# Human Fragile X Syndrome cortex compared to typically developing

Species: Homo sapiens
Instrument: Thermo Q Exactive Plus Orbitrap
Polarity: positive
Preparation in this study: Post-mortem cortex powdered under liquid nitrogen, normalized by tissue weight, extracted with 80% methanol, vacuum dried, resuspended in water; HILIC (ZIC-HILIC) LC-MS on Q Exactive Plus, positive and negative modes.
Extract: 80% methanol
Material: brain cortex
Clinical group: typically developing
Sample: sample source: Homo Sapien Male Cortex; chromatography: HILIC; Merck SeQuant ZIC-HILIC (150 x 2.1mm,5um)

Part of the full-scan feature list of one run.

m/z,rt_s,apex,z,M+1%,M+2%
184.170,7,3.2e4,-,-,-
158.083,9,9.5e4,-,-,-
152.022,9,3.9e4,-,-,-
284.331,9,3.1e4,-,-,-
170.154,10,3.1e4,-,-,-
127.075,10,2.3e4,-,-,-
145.985,13,1.8e5,-,-,-
133.086,13,2.8e4,-,-,-
201.112,13,2.5e4,-,-,-
327.252,15,2.5e4,-,-,-
174.149,18,3.1e4,-,-,-
170.093,18,1.9e4,-,-,-
133.032,19,2.2e4,-,-,-
165.048,21,3.4e4,-,-,-
242.158,21,2.4e4,-,-,-
118.091,22,5.1e4,-,-,-
212.105,22,4.8e4,-,-,-
114.070,22,3.6e4,-,-,-
133.105,22,3.3e4,-,-,-
176.143,22,2.7e4,-,-,-
149.074,23,1.0e5,-,-,-
369.084,23,1.0e5,-,-,-
158.083,23,9.6e4,-,-,-
381.120,23,8.9e4,-,-,-
436.169,23,5.7e4,-,-,-
371.081,23,4.7e4,-,-,-
383.117,23,3.8e4,-,-,-
445.407,23,3.4e4,-,-,-
177.127,23,2.8e4,-,-,-
106.065,23,2.6e4,-,-,-
295.227,23,2.4e4,-,-,-
150.128,25,3.2e4,-,-,-
134.096,25,2.8e4,-,-,-
203.107,25,2.5e4,-,-,-
223.169,25,2.0e4,-,-,-
103.956,26,5.0e5,-,-,-
105.954,26,2.6e5,-,-,-
177.055,26,3.4e4,-,-,-
161.111,26,2.4e4,-,-,-
283.175,28,4.0e4,-,-,-
138.066,28,3.2e4,-,-,-
138.128,28,3.1e4,-,-,-
182.081,28,2.6e4,-,-,-
254.248,28,2.5e4,-,-,-
92.037,29,4.8e5,-,-,-
192.159,31,3.2e4,-,-,-
114.069,34,9.2e4,-,-,-
291.253,34,4.1e4,-,-,-
213.123,34,3.0e4,-,-,-
258.243,34,2.5e4,-,-,-
151.112,35,2.5e4,-,-,-
92.058,35,2.5e4,-,-,-
74.072,37,4.7e5,-,-,-
183.186,37,3.9e5,1,15,-
139.123,37,3.7e5,-,-,-
156.158,37,3.5e5,-,-,-
278.038,37,3.2e5,-,-,-
85.077,37,1.7e5,-,-,-
191.085,37,1.7e5,-,-,-
158.083,37,1.4e5,-,-,-
280.036,37,1.4e5,-,-,-
129.139,37,1.0e5,-,-,-
203.121,37,6.5e4,-,-,-
102.067,37,3.8e4,-,-,-
130.061,37,3.7e4,-,-,-
199.176,37,3.6e4,-,-,-
136.048,37,3.5e4,-,-,-
158.129,37,3.3e4,-,-,-
173.155,37,3.2e4,-,-,-
103.087,37,3.1e4,-,-,-
106.087,37,2.7e4,-,-,-
105.045,37,2.5e4,-,-,-
174.112,37,2.4e4,-,-,-
232.040,38,6.7e4,-,-,-
146.009,38,5.1e4,-,-,-
160.076,38,5.0e4,-,-,-
214.159,38,4.7e4,-,-,-
128.046,38,4.6e4,-,-,-
383.118,38,4.6e4,-,-,-
145.979,38,4.1e4,-,-,-
203.184,38,3.6e4,-,-,-
165.048,38,3.2e4,-,-,-
228.911,38,3.2e4,-,-,-
201.204,38,3.0e4,-,-,-
109.065,38,2.9e4,-,-,-
270.214,38,2.5e4,-,-,-
217.106,40,5.9e4,-,-,-
120.091,40,2.8e4,-,-,-
290.074,41,1.9e5,-,-,-
121.966,41,1.0e5,-,-,-
238.026,41,7.6e4,-,-,-
152.022,41,7.3e4,-,-,-
371.082,41,6.3e4,-,-,-
131.962,41,5.1e4,-,-,-
302.129,41,4.6e4,-,-,-
212.105,41,4.5e4,-,-,-
88.079,41,3.0e4,-,-,-
137.060,42,2.6e4,-,-,-
276.096,44,7.3e4,-,-,-
114.071,44,3.6e4,-,-,-
